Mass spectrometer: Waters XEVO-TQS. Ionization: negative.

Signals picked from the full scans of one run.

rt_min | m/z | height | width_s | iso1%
4.69 | 293.000 | 1.2e7 | 8 | -
4.69 | 292.936 | 1.1e7 | 6 | -
4.69 | 292.872 | 1.0e7 | 6 | -
5.71 | 294.985 | 1.2e7 | 10 | -
5.71 | 295.241 | 1.1e7 | 12 | -
5.71 | 294.921 | 1.1e7 | 10 | -
5.71 | 294.857 | 1.1e7 | 12 | -
5.71 | 295.177 | 1.0e7 | 10 | -
5.71 | 294.792 | 1.0e7 | 12 | -
5.71 | 295.049 | 1.0e7 | 12 | -
6.05 | 298.058 | 9.9e7 | 10 | -
6.05 | 298.250 | 9.6e7 | 10 | -
6.05 | 298.122 | 9.3e7 | 10 | -
6.05 | 298.314 | 9.1e7 | 10 | -
6.05 | 297.994 | 8.7e7 | 10 | -
6.05 | 297.674 | 8.4e7 | 10 | -
6.05 | 298.378 | 7.5e7 | 10 | -
6.05 | 299.147 | 3.8e7 | 10 | -
6.05 | 299.211 | 3.6e7 | 10 | -
6.05 | 299.275 | 3.5e7 | 8 | -
6.05 | 299.083 | 3.5e7 | 10 | -
6.05 | 298.570 | 3.4e7 | 10 | -
6.05 | 299.339 | 3.3e7 | 10 | -
6.05 | 298.826 | 3.1e7 | 8 | -
6.05 | 299.019 | 3.1e7 | 8 | -
6.05 | 298.890 | 3.1e7 | 10 | -
6.05 | 299.403 | 3.0e7 | 8 | -
6.05 | 298.762 | 2.9e7 | 10 | -
6.05 | 296.521 | 2.1e7 | 10 | -
6.05 | 299.531 | 1.5e7 | 10 | -
6.08 | 296.970 | 1.3e8 | 8 | -
6.08 | 297.034 | 1.3e8 | 12 | -
6.08 | 297.098 | 1.3e8 | 10 | -
6.08 | 297.162 | 1.3e8 | 12 | -
6.08 | 297.226 | 1.3e8 | 10 | -
6.08 | 297.290 | 1.3e8 | 10 | -
6.08 | 297.418 | 1.3e8 | 8 | -
6.08 | 297.482 | 1.3e8 | 8 | -
6.08 | 297.354 | 1.3e8 | 8 | -
6.08 | 296.906 | 1.3e8 | 8 | -
6.08 | 296.649 | 1.3e8 | 8 | -
6.08 | 296.713 | 1.3e8 | 8 | -
6.08 | 296.777 | 1.3e8 | 8 | -
6.08 | 296.841 | 1.3e8 | 8 | -
6.08 | 297.546 | 1.3e8 | 8 | -
6.08 | 297.610 | 1.0e8 | 10 | -
6.08 | 296.585 | 9.9e7 | 10 | -
6.08 | 298.186 | 9.1e7 | 10 | -
6.08 | 297.930 | 7.6e7 | 8 | -
6.08 | 297.866 | 7.5e7 | 10 | -
6.08 | 297.738 | 7.2e7 | 10 | -
6.08 | 297.802 | 7.1e7 | 10 | -
6.08 | 298.442 | 6.8e7 | 10 | -
6.08 | 298.506 | 4.9e7 | 10 | -
6.08 | 298.954 | 3.2e7 | 10 | -
6.08 | 298.698 | 2.5e7 | 8 | -
6.08 | 298.634 | 2.3e7 | 10 | -
6.08 | 299.467 | 2.3e7 | 8 | -
6.08 | 265.082 | 1.5e7 | 8 | -
6.08 | 61.955 | 1.0e7 | 67 | -
6.12 | 61.763 | 9.8e6 | 75 | -
6.15 | 323.222 | 1.5e7 | 14 | -
6.15 | 323.158 | 1.3e7 | 14 | -
6.15 | 322.966 | 1.3e7 | 12 | -
6.15 | 322.838 | 1.2e7 | 12 | -
6.15 | 323.286 | 1.0e7 | 16 | -
6.19 | 323.094 | 1.1e7 | 16 | -
6.19 | 323.030 | 1.1e7 | 18 | -
6.22 | 62.147 | 1.2e7 | 88 | -
6.22 | 322.902 | 1.1e7 | 16 | -
6.22 | 323.414 | 1.0e7 | 14 | -
6.25 | 310.992 | 1.3e8 | 20 | -
6.25 | 311.120 | 1.3e8 | 22 | -
6.25 | 311.184 | 1.3e8 | 20 | -
6.25 | 312.465 | 1.3e8 | 10 | -
6.25 | 312.529 | 1.2e8 | 8 | -
6.25 | 313.297 | 8.0e7 | 8 | -
6.25 | 312.593 | 7.7e7 | 10 | -
6.25 | 312.977 | 7.3e7 | 8 | -
6.25 | 313.233 | 7.2e7 | 8 | -
6.25 | 312.657 | 7.1e7 | 8 | -
6.25 | 313.041 | 7.0e7 | 8 | -
6.25 | 312.849 | 6.8e7 | 8 | -
6.25 | 312.785 | 6.7e7 | 8 | -
6.25 | 312.913 | 6.6e7 | 8 | -
6.25 | 312.721 | 6.3e7 | 8 | -
6.25 | 313.361 | 6.3e7 | 10 | -
6.25 | 313.425 | 6.2e7 | 8 | -
6.25 | 310.544 | 5.4e7 | 10 | -
6.25 | 313.489 | 4.7e7 | 10 | -
6.25 | 645.263 | 2.4e7 | 10 | -
6.25 | 645.327 | 2.3e7 | 10 | -
6.25 | 645.135 | 2.3e7 | 10 | -
6.25 | 645.007 | 2.2e7 | 10 | -
6.25 | 313.617 | 1.9e7 | 8 | -
6.25 | 644.943 | 1.9e7 | 10 | -
6.25 | 645.071 | 1.9e7 | 10 | -
6.25 | 645.391 | 1.9e7 | 10 | -
6.25 | 645.583 | 1.7e7 | 10 | -
6.25 | 644.878 | 1.6e7 | 10 | -
6.25 | 313.681 | 1.3e7 | 10 | -
6.25 | 313.938 | 1.2e7 | 10 | -
6.25 | 646.287 | 1.2e7 | 8 | -
6.25 | 645.647 | 1.1e7 | 12 | -
6.25 | 314.066 | 1.1e7 | 10 | -
6.25 | 313.874 | 1.1e7 | 12 | -
6.25 | 646.031 | 1.0e7 | 14 | -
6.25 | 646.351 | 9.9e6 | 8 | -
6.29 | 310.864 | 1.3e8 | 20 | -
6.29 | 310.928 | 1.3e8 | 20 | -
6.29 | 311.056 | 1.3e8 | 22 | -
6.29 | 311.248 | 1.3e8 | 22 | -
6.29 | 311.312 | 1.3e8 | 20 | -
6.29 | 311.376 | 1.3e8 | 20 | -
6.29 | 310.800 | 1.3e8 | 18 | -
6.29 | 310.608 | 1.3e8 | 12 | -
6.29 | 310.672 | 1.3e8 | 16 | -
6.29 | 311.440 | 1.3e8 | 20 | -
6.29 | 312.337 | 1.3e8 | 10 | -
6.29 | 312.401 | 1.3e8 | 10 | -
6.29 | 312.273 | 1.3e8 | 10 | -
6.29 | 311.504 | 1.3e8 | 16 | -
6.29 | 311.568 | 1.3e8 | 14 | -
6.29 | 311.697 | 1.3e8 | 10 | -
6.29 | 311.761 | 1.3e8 | 10 | -
6.29 | 311.825 | 1.3e8 | 10 | -
6.29 | 311.889 | 1.3e8 | 10 | -
6.29 | 311.953 | 1.3e8 | 10 | -
6.29 | 312.017 | 1.3e8 | 10 | -
6.29 | 312.145 | 1.3e8 | 10 | -
6.29 | 312.209 | 1.3e8 | 10 | -
6.29 | 312.081 | 1.3e8 | 12 | -
6.29 | 310.736 | 1.3e8 | 16 | -
6.29 | 311.632 | 1.3e8 | 12 | -
6.29 | 313.169 | 6.8e7 | 10 | -
6.29 | 313.105 | 6.6e7 | 10 | -
6.29 | 313.553 | 3.0e7 | 10 | -
6.29 | 645.455 | 2.0e7 | 10 | -
6.29 | 645.199 | 1.8e7 | 10 | -
6.29 | 645.519 | 1.8e7 | 10 | -
6.29 | 313.809 | 1.2e7 | 8 | -
6.29 | 314.194 | 1.2e7 | 8 | -
6.29 | 314.002 | 1.0e7 | 10 | -
6.29 | 314.130 | 1.0e7 | 10 | -
6.29 | 314.322 | 1.0e7 | 10 | -
6.39 | 61.827 | 1.1e7 | 12 | -
6.39 | 62.083 | 9.9e6 | 12 | -
6.46 | 324.887 | 1.3e8 | 22 | -
6.46 | 324.823 | 1.3e8 | 22 | -
6.46 | 325.463 | 1.3e8 | 22 | -
6.46 | 325.271 | 1.3e8 | 24 | -
6.46 | 325.207 | 1.3e8 | 24 | -
6.46 | 325.143 | 1.3e8 | 24 | -
6.46 | 325.079 | 1.3e8 | 24 | -
6.46 | 325.399 | 1.3e8 | 22 | -
6.46 | 325.335 | 1.3e8 | 22 | -
6.46 | 325.015 | 1.3e8 | 22 | -
6.46 | 324.951 | 1.3e8 | 22 | -
6.49 | 325.719 | 1.3e8 | 12 | -
6.49 | 324.759 | 1.3e8 | 20 | -
6.49 | 325.655 | 1.3e8 | 12 | -
6.49 | 324.695 | 1.3e8 | 16 | -
6.49 | 324.630 | 1.3e8 | 14 | -
6.49 | 325.527 | 1.3e8 | 20 | -
6.49 | 325.911 | 1.3e8 | 12 | -
6.49 | 325.591 | 1.3e8 | 14 | -
6.49 | 325.975 | 1.3e8 | 12 | -
6.49 | 326.039 | 1.3e8 | 12 | -
6.49 | 326.359 | 1.3e8 | 12 | -
6.49 | 326.423 | 1.3e8 | 12 | -
6.49 | 326.295 | 1.3e8 | 12 | -
6.49 | 326.487 | 1.3e8 | 12 | -
6.49 | 325.847 | 1.3e8 | 12 | -
6.49 | 325.783 | 1.3e8 | 12 | -
6.49 | 326.103 | 1.3e8 | 12 | -
6.49 | 326.167 | 1.3e8 | 12 | -
6.49 | 326.231 | 1.3e8 | 12 | -
6.49 | 326.551 | 1.3e8 | 10 | -
6.49 | 326.615 | 8.7e7 | 10 | -
6.49 | 327.064 | 7.8e7 | 10 | -
6.49 | 327.320 | 7.6e7 | 10 | -
6.49 | 327.128 | 7.5e7 | 10 | -
6.49 | 327.000 | 7.4e7 | 10 | -
6.49 | 327.256 | 7.4e7 | 10 | -
6.49 | 324.566 | 7.3e7 | 10 | -
6.49 | 327.384 | 7.3e7 | 10 | -
6.49 | 327.192 | 7.3e7 | 10 | -
6.49 | 326.679 | 6.8e7 | 12 | -
6.49 | 326.936 | 6.5e7 | 10 | -
6.49 | 326.807 | 6.4e7 | 10 | -
6.49 | 326.871 | 6.4e7 | 10 | -
6.49 | 327.448 | 6.4e7 | 10 | -
6.49 | 326.743 | 5.7e7 | 10 | -
6.49 | 327.512 | 5.2e7 | 10 | -
6.49 | 327.576 | 3.2e7 | 10 | -
6.49 | 673.303 | 2.8e7 | 8 | -
6.49 | 673.175 | 2.7e7 | 10 | -
6.49 | 673.047 | 2.5e7 | 8 | -
6.49 | 673.239 | 2.3e7 | 10 | -
6.49 | 327.640 | 2.1e7 | 10 | -
6.49 | 672.919 | 1.8e7 | 8 | -
6.49 | 327.704 | 1.5e7 | 8 | -
6.49 | 328.088 | 1.5e7 | 10 | -
6.49 | 328.216 | 1.4e7 | 10 | -
6.49 | 673.687 | 1.4e7 | 10 | -
6.49 | 328.152 | 1.4e7 | 8 | -
6.49 | 328.408 | 1.3e7 | 10 | -
6.49 | 672.855 | 1.3e7 | 8 | -
6.49 | 328.344 | 1.2e7 | 12 | -
6.49 | 328.280 | 1.2e7 | 12 | -
6.49 | 327.960 | 1.2e7 | 12 | -
6.49 | 328.024 | 1.1e7 | 10 | -
6.49 | 327.832 | 1.1e7 | 10 | -
6.49 | 674.392 | 1.1e7 | 10 | -
6.49 | 673.879 | 1.1e7 | 12 | -
6.49 | 674.008 | 1.0e7 | 12 | -
6.49 | 674.264 | 1.0e7 | 10 | -
6.49 | 674.136 | 1.0e7 | 10 | -
6.53 | 673.367 | 2.5e7 | 8 | -
6.53 | 673.431 | 2.3e7 | 10 | -
6.53 | 673.111 | 2.1e7 | 10 | -
6.53 | 673.495 | 2.0e7 | 8 | -
6.53 | 672.983 | 1.9e7 | 8 | -
6.53 | 673.559 | 1.8e7 | 10 | -
6.53 | 673.623 | 1.5e7 | 8 | -
6.53 | 673.751 | 1.1e7 | 8 | -
6.53 | 674.328 | 9.9e6 | 12 | -
6.73 | 339.421 | 1.3e8 | 14 | -
6.73 | 339.357 | 1.3e8 | 16 | -
6.73 | 339.293 | 1.3e8 | 16 | -
6.73 | 339.229 | 1.3e8 | 22 | -
6.73 | 339.165 | 1.3e8 | 22 | -
6.73 | 339.485 | 1.3e8 | 16 | -
6.73 | 339.613 | 1.3e8 | 12 | -
6.73 | 339.549 | 1.3e8 | 12 | -
6.73 | 338.781 | 1.3e8 | 12 | -
6.73 | 338.717 | 1.3e8 | 12 | -
6.73 | 339.037 | 1.3e8 | 16 | -
6.73 | 338.973 | 1.3e8 | 16 | -
6.73 | 339.101 | 1.3e8 | 16 | -
6.73 | 338.909 | 1.3e8 | 14 | -
6.73 | 338.845 | 1.3e8 | 14 | -
6.73 | 340.126 | 1.3e8 | 8 | -
6.73 | 340.254 | 1.3e8 | 8 | -
6.73 | 340.189 | 1.3e8 | 8 | -
6.73 | 340.318 | 1.3e8 | 8 | -
6.73 | 340.061 | 1.3e8 | 10 | -
6.73 | 339.677 | 1.3e8 | 10 | -
6.73 | 338.653 | 1.3e8 | 12 | -
6.73 | 339.997 | 1.3e8 | 8 | -
6.73 | 340.382 | 1.2e8 | 8 | -
6.73 | 339.869 | 1.2e8 | 8 | -
6.73 | 339.741 | 1.2e8 | 8 | -
6.73 | 340.446 | 1.1e8 | 10 | -
6.73 | 339.933 | 1.1e8 | 8 | -
6.73 | 339.805 | 1.1e8 | 10 | -
6.73 | 340.510 | 8.9e7 | 10 | -
6.73 | 340.574 | 6.2e7 | 10 | -
6.73 | 340.638 | 4.9e7 | 8 | -
6.73 | 341.022 | 4.4e7 | 8 | -
6.73 | 341.342 | 4.4e7 | 8 | -
6.73 | 341.150 | 4.4e7 | 10 | -
6.73 | 341.278 | 4.4e7 | 10 | -
6.73 | 341.214 | 4.3e7 | 10 | -
6.73 | 340.958 | 4.2e7 | 8 | -
6.73 | 338.589 | 4.2e7 | 12 | -
6.73 | 341.086 | 4.2e7 | 10 | -
6.73 | 340.894 | 4.1e7 | 8 | -
6.73 | 341.406 | 3.8e7 | 8 | -
6.73 | 340.702 | 3.8e7 | 8 | -
6.73 | 340.830 | 3.5e7 | 12 | -
6.73 | 340.766 | 3.4e7 | 8 | -
6.73 | 341.470 | 3.3e7 | 8 | -
6.73 | 341.534 | 2.9e7 | 8 | -
6.73 | 341.598 | 1.8e7 | 8 | -
6.76 | 469.138 | 2.1e7 | 10 | -
6.76 | 468.946 | 2.0e7 | 10 | -
6.76 | 469.074 | 2.0e7 | 10 | -
6.76 | 469.010 | 1.8e7 | 10 | -
6.76 | 469.202 | 1.8e7 | 10 | -
6.76 | 468.818 | 1.6e7 | 10 | -
6.76 | 468.754 | 1.3e7 | 10 | -
6.76 | 469.459 | 1.2e7 | 8 | -
6.80 | 174.986 | 8.5e7 | 29 | -
6.80 | 174.666 | 8.2e7 | 29 | -
6.80 | 174.794 | 8.0e7 | 31 | -
6.80 | 174.858 | 8.0e7 | 31 | -
6.80 | 174.922 | 7.6e7 | 31 | -
6.80 | 175.114 | 7.4e7 | 29 | -
6.80 | 175.178 | 7.0e7 | 29 | -
6.80 | 174.730 | 7.0e7 | 31 | -
6.80 | 174.602 | 6.8e7 | 31 | -
6.80 | 174.538 | 6.1e7 | 31 | -
6.80 | 175.242 | 5.3e7 | 29 | -
6.80 | 174.409 | 4.8e7 | 29 | -
6.80 | 175.306 | 3.3e7 | 29 | -
6.80 | 304.845 | 1.9e7 | 20 | -
6.80 | 304.909 | 1.8e7 | 22 | -
6.80 | 304.653 | 1.7e7 | 20 | -
6.80 | 304.717 | 1.7e7 | 18 | -
6.80 | 304.525 | 1.7e7 | 16 | -
6.80 | 304.589 | 1.6e7 | 22 | -
6.80 | 146.681 | 1.4e7 | 33 | -
6.80 | 147.065 | 1.4e7 | 31 | -
6.80 | 146.553 | 1.3e7 | 31 | -
6.80 | 147.130 | 1.3e7 | 43 | -
6.80 | 146.617 | 1.3e7 | 33 | -
6.80 | 147.194 | 1.2e7 | 31 | -
6.80 | 304.461 | 1.1e7 | 20 | -
6.80 | 174.345 | 1.1e7 | 24 | -
6.83 | 175.050 | 8.1e7 | 29 | -
6.83 | 175.370 | 1.9e7 | 27 | -
6.83 | 305.037 | 1.8e7 | 20 | -
6.83 | 146.809 | 1.8e7 | 24 | -
6.83 | 305.101 | 1.7e7 | 22 | -
6.83 | 305.165 | 1.6e7 | 20 | -
6.83 | 146.873 | 1.5e7 | 29 | -
6.83 | 146.937 | 1.5e7 | 37 | -
6.83 | 146.745 | 1.4e7 | 31 | -
6.83 | 305.229 | 1.3e7 | 20 | -
6.87 | 174.474 | 5.9e7 | 29 | -
6.87 | 304.781 | 2.2e7 | 18 | -
6.87 | 304.973 | 1.8e7 | 18 | -
6.87 | 147.001 | 1.3e7 | 35 | -
6.87 | 304.397 | 1.0e7 | 20 | -
6.90 | 146.489 | 1.1e7 | 37 | -
6.97 | 230.568 | 1.1e7 | 20 | -
7.00 | 231.017 | 1.0e7 | 18 | -
7.04 | 136.499 | 1.1e7 | 96 | -
7.07 | 135.026 | 3.3e7 | 96 | -
7.07 | 132.785 | 3.3e7 | 86 | -
7.07 | 134.642 | 3.2e7 | 96 | -
7.07 | 135.154 | 2.2e7 | 84 | -
7.10 | 132.721 | 3.2e7 | 90 | -
7.10 | 134.322 | 1.6e7 | 77 | -
7.10 | 135.218 | 1.4e7 | 35 | -
7.14 | 134.834 | 3.7e7 | 94 | -
7.14 | 136.819 | 1.3e7 | 71 | -
7.14 | 133.233 | 1.0e7 | 67 | -
7.17 | 136.947 | 1.3e7 | 82 | -
7.17 | 230.696 | 1.3e7 | 22 | -
7.44 | 232.617 | 1.9e7 | 77 | -
7.44 | 233.002 | 1.7e7 | 71 | -
7.44 | 234.923 | 1.5e7 | 86 | -
7.55 | 232.745 | 1.9e7 | 77 | -
7.55 | 232.297 | 1.2e7 | 65 | -
7.61 | 230.696 | 1.1e7 | 51 | -
7.61 | 230.953 | 1.0e7 | 75 | -
7.68 | 232.681 | 2.0e7 | 77 | -
7.72 | 233.130 | 1.0e7 | 69 | -
7.78 | 232.938 | 1.8e7 | 63 | -
7.78 | 232.489 | 1.6e7 | 75 | -
7.78 | 234.859 | 1.4e7 | 63 | -
7.78 | 232.425 | 1.4e7 | 80 | -
7.78 | 234.987 | 1.4e7 | 82 | -
7.78 | 234.602 | 1.4e7 | 90 | -
7.78 | 234.538 | 1.4e7 | 65 | -
7.78 | 235.051 | 1.1e7 | 71 | -
7.78 | 234.346 | 1.0e7 | 75 | -
7.78 | 230.760 | 1.0e7 | 69 | -
7.82 | 255.221 | 1.3e8 | 8 | -
7.82 | 255.157 | 1.3e8 | 12 | -
7.82 | 255.093 | 1.3e8 | 8 | -
7.82 | 255.029 | 1.3e8 | 8 | -
7.82 | 254.901 | 1.3e8 | 10 | -
7.82 | 255.285 | 1.3e8 | 8 | -
7.82 | 255.349 | 1.3e8 | 8 | -
7.82 | 255.413 | 1.3e8 | 8 | -
7.82 | 255.477 | 1.3e8 | 8 | -
7.82 | 255.541 | 1.3e8 | 8 | -
7.82 | 255.605 | 1.3e8 | 8 | -
7.82 | 255.669 | 7.3e7 | 8 | -
7.82 | 256.053 | 6.8e7 | 8 | -
7.82 | 255.989 | 6.8e7 | 8 | -
7.82 | 255.797 | 6.2e7 | 8 | -
7.82 | 255.733 | 6.2e7 | 8 | -
7.82 | 256.182 | 6.1e7 | 8 | -
7.82 | 255.925 | 6.0e7 | 8 | -
7.82 | 255.861 | 6.0e7 | 8 | -
7.82 | 256.246 | 5.6e7 | 8 | -
7.82 | 256.117 | 5.5e7 | 8 | -
7.82 | 232.553 | 2.1e7 | 73 | -
7.82 | 232.874 | 2.0e7 | 77 | -
7.82 | 232.809 | 1.8e7 | 86 | -
7.82 | 232.361 | 1.4e7 | 53 | -
7.82 | 233.066 | 1.3e7 | 86 | -
7.82 | 234.474 | 1.3e7 | 84 | -
7.82 | 257.334 | 1.2e7 | 10 | -
7.82 | 234.410 | 1.2e7 | 65 | -
7.82 | 322.966 | 1.1e7 | 12 | -
7.82 | 230.504 | 1.1e7 | 55 | -
7.82 | 323.094 | 1.0e7 | 8 | -
7.82 | 230.824 | 1.0e7 | 73 | -
7.82 | 322.838 | 9.8e6 | 14 | -
7.82 | 323.030 | 9.8e6 | 8 | -
7.88 | 230.632 | 1.1e7 | 53 | -
7.99 | 281.346 | 3.1e7 | 6 | -
7.99 | 281.218 | 2.9e7 | 6 | -
7.99 | 281.090 | 2.9e7 | 8 | -
7.99 | 281.154 | 2.8e7 | 6 | -
